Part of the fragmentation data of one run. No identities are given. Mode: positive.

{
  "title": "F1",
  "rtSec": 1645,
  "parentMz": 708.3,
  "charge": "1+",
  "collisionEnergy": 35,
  "peaks": [[361.8,364],[531.3,336],[533.7,755],[534.5,1000],[537.3,407],[544.1,375],[545.1,450],[591.3,372],[593.3,764],[610.7,478],[656.8,360],[661.0,595],[689.4,729],[691.2,386]]
}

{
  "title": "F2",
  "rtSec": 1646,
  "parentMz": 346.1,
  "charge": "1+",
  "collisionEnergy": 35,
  "peaks": [[98.0,33],[99.1,27],[140.1,105],[206.2,26],[224.1,64],[248.2,71],[260.0,49],[284.2,515],[285.2,63],[302.2,183],[310.2,24],[328.2,1000],[329.2,66]]
}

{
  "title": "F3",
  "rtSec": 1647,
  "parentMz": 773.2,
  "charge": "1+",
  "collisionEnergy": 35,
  "peaks": [[303.1,689],[449.0,1000],[465.1,36],[610.8,235],[627.0,28]]
}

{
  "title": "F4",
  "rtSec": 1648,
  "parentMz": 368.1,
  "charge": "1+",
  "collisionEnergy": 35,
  "peaks": [[227.1,21],[271.1,68],[282.1,143],[306.2,42],[324.1,1000],[325.1,141]]
}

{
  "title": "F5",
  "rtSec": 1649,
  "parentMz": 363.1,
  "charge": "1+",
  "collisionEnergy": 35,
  "peaks": [[346.1,1000],[347.1,137]]
}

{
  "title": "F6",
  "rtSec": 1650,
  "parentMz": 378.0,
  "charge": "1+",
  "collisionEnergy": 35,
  "peaks": [[308.0,46],[309.2,269],[310.0,1000],[310.9,147]]
}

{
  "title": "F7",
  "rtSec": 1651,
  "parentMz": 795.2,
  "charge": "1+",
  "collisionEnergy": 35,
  "peaks": [[347.1,307],[348.1,30],[649.2,1000],[650.1,308],[719.8,41]]
}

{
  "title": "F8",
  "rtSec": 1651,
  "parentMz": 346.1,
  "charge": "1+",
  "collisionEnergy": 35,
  "peaks": [[140.2,92],[224.2,71],[230.0,60],[248.2,87],[260.2,45],[266.1,42],[284.2,443],[285.1,86],[302.2,140],[310.1,75],[325.2,125],[326.2,54],[328.1,1000],[329.1,195]]
}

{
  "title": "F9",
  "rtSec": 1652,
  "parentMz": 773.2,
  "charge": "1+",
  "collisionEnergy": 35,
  "peaks": [[303.1,668],[449.0,1000],[465.2,30],[610.9,183],[627.1,20]]
}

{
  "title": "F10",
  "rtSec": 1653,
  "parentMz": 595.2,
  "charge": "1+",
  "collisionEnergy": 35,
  "peaks": [[433.1,1000],[434.1,154]]
}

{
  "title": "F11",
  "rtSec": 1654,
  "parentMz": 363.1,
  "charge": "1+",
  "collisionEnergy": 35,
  "peaks": [[244.1,109],[346.1,1000],[347.1,120]]
}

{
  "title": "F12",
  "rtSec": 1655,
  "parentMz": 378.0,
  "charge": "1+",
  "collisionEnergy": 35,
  "peaks": [[308.0,62],[309.3,227],[310.0,1000],[311.0,130]]
}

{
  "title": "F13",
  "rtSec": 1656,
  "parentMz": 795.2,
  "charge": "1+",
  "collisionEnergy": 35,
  "peaks": [[347.1,281],[348.1,30],[568.8,25],[649.2,1000],[650.3,250],[720.1,40]]
}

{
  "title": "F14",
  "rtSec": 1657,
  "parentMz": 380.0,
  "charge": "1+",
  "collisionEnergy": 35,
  "peaks": [[309.9,170],[310.9,422],[311.9,1000],[313.0,126],[364.1,180]]
}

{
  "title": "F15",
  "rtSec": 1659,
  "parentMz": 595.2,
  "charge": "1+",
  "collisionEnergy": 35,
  "peaks": [[433.1,1000],[434.1,156]]
}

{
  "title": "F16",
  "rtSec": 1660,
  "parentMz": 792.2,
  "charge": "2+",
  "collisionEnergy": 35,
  "peaks": [[303.1,363],[344.2,263],[448.9,189],[495.3,687],[568.0,416],[568.8,280],[665.1,147],[719.3,1000],[720.2,158],[811.0,315],[1113.0,221],[1135.1,293],[1259.1,409],[1260.1,294]]
}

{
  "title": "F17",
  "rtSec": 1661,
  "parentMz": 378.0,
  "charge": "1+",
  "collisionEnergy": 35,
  "peaks": [[308.1,50],[309.2,236],[310.0,1000],[311.0,125]]
}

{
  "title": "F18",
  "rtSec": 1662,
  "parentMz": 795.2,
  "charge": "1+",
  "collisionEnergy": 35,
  "peaks": [[347.1,233],[348.1,23],[568.5,21],[569.2,26],[649.2,1000],[650.2,261],[720.1,28]]
}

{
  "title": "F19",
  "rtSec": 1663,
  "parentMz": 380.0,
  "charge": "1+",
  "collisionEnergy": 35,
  "peaks": [[310.0,174],[311.0,436],[311.9,1000],[312.9,154],[364.0,53]]
}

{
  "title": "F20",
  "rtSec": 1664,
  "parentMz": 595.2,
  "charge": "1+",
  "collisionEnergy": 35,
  "peaks": [[433.2,1000],[434.1,154]]
}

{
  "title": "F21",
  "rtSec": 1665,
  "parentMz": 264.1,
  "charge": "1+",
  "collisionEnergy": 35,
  "peaks": [[102.1,1000],[116.2,21]]
}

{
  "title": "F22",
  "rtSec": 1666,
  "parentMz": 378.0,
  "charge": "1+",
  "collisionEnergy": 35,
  "peaks": [[308.1,61],[309.3,240],[310.0,1000],[311.1,117]]
}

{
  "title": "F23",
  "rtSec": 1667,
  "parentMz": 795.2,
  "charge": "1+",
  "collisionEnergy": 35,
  "peaks": [[347.2,224],[649.1,1000],[650.1,281],[720.4,26]]
}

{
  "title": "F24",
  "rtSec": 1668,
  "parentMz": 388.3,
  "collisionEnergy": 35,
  "peaks": [[371.2,1000],[372.2,138]]
}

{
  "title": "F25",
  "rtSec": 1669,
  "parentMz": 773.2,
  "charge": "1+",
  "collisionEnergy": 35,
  "peaks": [[303.1,590],[449.0,1000],[610.8,319]]
}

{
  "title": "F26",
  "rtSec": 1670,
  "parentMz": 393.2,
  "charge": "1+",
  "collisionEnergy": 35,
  "peaks": [[149.0,234],[150.2,127],[166.9,203],[233.1,175],[261.0,201],[279.9,264],[305.2,126],[310.0,120],[312.0,173],[317.6,136],[331.3,121],[349.3,1000],[384.6,206],[393.4,433]]
}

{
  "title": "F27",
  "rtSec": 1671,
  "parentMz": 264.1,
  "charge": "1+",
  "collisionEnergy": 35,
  "peaks": [[102.0,1000]]
}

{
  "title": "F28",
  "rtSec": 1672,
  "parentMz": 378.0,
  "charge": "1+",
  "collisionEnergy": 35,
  "peaks": [[308.0,57],[309.2,224],[310.0,1000],[311.0,111]]
}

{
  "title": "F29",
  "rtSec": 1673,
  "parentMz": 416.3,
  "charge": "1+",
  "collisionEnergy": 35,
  "peaks": [[283.3,335],[371.1,1000],[372.1,153]]
}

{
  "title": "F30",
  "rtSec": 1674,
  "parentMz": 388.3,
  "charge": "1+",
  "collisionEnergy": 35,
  "peaks": [[371.2,1000],[372.2,135]]
}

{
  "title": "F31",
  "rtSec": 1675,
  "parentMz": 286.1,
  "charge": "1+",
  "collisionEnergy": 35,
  "peaks": [[141.1,47],[201.2,1000],[202.1,100],[203.1,57],[239.2,36],[240.2,113]]
}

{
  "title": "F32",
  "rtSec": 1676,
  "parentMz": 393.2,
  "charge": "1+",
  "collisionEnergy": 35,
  "peaks": [[149.1,455],[150.1,281],[151.0,173],[261.0,463],[280.0,263],[280.9,191],[287.3,258],[296.8,312],[311.2,309],[349.2,1000],[349.9,267],[373.8,316],[375.1,269],[393.3,915]]
}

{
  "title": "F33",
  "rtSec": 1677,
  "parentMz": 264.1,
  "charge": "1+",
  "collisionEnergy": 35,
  "peaks": [[102.1,1000]]
}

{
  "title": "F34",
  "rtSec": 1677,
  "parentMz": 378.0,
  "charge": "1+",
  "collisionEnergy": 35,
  "peaks": [[308.0,53],[309.2,282],[310.0,1000],[311.0,124]]
}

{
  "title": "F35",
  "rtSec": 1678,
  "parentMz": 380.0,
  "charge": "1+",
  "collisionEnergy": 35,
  "peaks": [[310.1,197],[311.1,482],[312.0,1000],[312.9,133]]
}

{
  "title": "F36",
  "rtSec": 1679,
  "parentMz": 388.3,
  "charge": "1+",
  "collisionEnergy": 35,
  "peaks": [[227.1,46],[371.1,1000],[372.3,162]]
}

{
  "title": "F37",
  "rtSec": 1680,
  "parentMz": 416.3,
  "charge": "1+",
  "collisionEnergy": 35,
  "peaks": [[177.1,23],[283.2,135],[371.2,1000],[372.2,139]]
}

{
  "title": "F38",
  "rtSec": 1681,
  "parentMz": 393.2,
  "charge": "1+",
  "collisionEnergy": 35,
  "peaks": [[149.1,913],[150.1,405],[167.2,318],[261.0,422],[278.9,262],[280.0,634],[283.5,276],[317.3,474],[349.2,1000],[374.3,664],[375.1,509],[376.3,258],[383.2,333],[393.3,505]]
}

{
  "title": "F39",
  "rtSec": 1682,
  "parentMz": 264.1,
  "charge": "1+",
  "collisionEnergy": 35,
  "peaks": [[102.1,1000],[116.1,23]]
}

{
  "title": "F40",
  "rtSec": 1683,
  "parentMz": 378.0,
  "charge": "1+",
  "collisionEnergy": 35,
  "peaks": [[308.0,65],[309.2,199],[309.9,1000],[311.0,131]]
}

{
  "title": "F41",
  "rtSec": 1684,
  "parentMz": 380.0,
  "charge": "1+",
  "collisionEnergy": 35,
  "peaks": [[309.9,282],[310.9,449],[311.9,1000],[313.0,117]]
}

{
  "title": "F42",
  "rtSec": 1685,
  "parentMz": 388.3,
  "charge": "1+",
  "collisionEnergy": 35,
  "peaks": [[209.1,22],[227.2,110],[371.1,1000],[372.2,163]]
}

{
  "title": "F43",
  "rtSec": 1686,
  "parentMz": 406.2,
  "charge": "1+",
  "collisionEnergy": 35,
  "peaks": [[209.1,115],[259.2,1000],[260.1,117],[277.0,111],[284.9,40],[313.1,27],[388.1,151],[389.2,30]]
}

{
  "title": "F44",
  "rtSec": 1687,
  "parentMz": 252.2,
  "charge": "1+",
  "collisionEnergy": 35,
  "peaks": [[173.1,22],[175.1,60],[197.2,20],[207.1,1000],[208.2,78],[211.2,60]]
}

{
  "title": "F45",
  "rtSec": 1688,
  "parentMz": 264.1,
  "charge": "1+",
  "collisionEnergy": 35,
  "peaks": [[102.0,1000]]
}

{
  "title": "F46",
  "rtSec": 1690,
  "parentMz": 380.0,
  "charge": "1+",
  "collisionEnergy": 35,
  "peaks": [[310.0,141],[311.0,422],[312.0,1000],[313.1,116]]
}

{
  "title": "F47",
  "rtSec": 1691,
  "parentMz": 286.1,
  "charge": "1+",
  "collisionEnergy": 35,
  "peaks": [[141.1,44],[185.2,182],[201.0,1000],[202.0,103],[203.0,54],[239.3,67],[240.2,211],[241.2,34]]
}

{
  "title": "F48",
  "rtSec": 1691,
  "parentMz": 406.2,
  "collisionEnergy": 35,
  "peaks": [[131.1,38],[191.1,21],[209.1,764],[259.1,1000],[260.1,127],[277.0,122],[285.0,24],[308.1,20],[388.1,180],[389.0,47]]
}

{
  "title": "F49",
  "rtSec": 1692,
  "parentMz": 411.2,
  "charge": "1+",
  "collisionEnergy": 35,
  "peaks": [[203.0,1000],[204.1,71],[231.1,102],[232.1,26],[341.9,50],[344.0,42],[392.1,25]]
}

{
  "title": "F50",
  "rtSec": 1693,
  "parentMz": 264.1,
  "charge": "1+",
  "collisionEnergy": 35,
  "peaks": [[102.0,1000],[103.1,21]]
}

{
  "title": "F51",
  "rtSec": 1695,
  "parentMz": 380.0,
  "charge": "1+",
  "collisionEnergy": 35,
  "peaks": [[310.0,194],[311.0,420],[312.0,1000],[313.1,110]]
}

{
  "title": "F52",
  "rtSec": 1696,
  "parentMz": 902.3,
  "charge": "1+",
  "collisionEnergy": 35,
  "peaks": [[273.9,227],[292.0,218],[303.2,182],[361.1,23],[449.1,180],[453.9,1000],[555.0,27],[610.9,127],[713.6,35],[755.8,31],[884.3,46],[890.8,25]]
}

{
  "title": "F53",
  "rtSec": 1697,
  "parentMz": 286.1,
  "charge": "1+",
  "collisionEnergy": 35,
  "peaks": [[141.0,30],[185.0,35],[201.1,1000],[202.0,97],[203.1,53],[239.1,58],[240.2,203],[241.2,44]]
}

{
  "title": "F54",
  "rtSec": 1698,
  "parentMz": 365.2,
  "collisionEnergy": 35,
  "peaks": [[145.0,57],[231.0,117],[248.9,1000],[249.9,52],[317.9,55],[320.1,37],[320.7,153],[347.4,42],[348.1,40]]
}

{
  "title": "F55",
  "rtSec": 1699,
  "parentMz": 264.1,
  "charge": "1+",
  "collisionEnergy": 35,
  "peaks": [[102.0,1000],[103.1,25]]
}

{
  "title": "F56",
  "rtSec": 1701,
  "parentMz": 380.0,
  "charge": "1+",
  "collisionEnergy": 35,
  "peaks": [[310.0,212],[311.0,448],[312.0,1000],[313.0,113]]
}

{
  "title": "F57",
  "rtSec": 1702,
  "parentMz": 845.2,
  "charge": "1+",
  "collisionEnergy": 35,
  "peaks": [[303.1,838],[449.0,1000]]
}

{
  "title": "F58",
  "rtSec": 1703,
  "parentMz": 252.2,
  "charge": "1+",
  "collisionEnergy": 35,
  "peaks": [[115.0,21],[172.9,30],[174.0,28],[175.1,70],[195.2,37],[207.1,1000],[208.1,88],[211.1,67],[233.1,21]]
}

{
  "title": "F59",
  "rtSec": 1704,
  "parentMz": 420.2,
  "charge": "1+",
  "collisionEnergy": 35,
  "peaks": [[273.1,1000],[274.1,124],[287.2,43],[402.2,40]]
}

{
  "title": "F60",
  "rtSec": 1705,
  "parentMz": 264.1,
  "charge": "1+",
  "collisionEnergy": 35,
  "peaks": [[102.1,1000],[103.1,21],[116.1,58],[166.0,106],[245.4,23],[247.1,33]]
}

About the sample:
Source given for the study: Lotus japonicus
Mass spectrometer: LTQ-FT (Thermo Fisher Scientific)
Sample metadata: tissue: flower; ecotype: MG-20; organism: Lotus japonicus
Study: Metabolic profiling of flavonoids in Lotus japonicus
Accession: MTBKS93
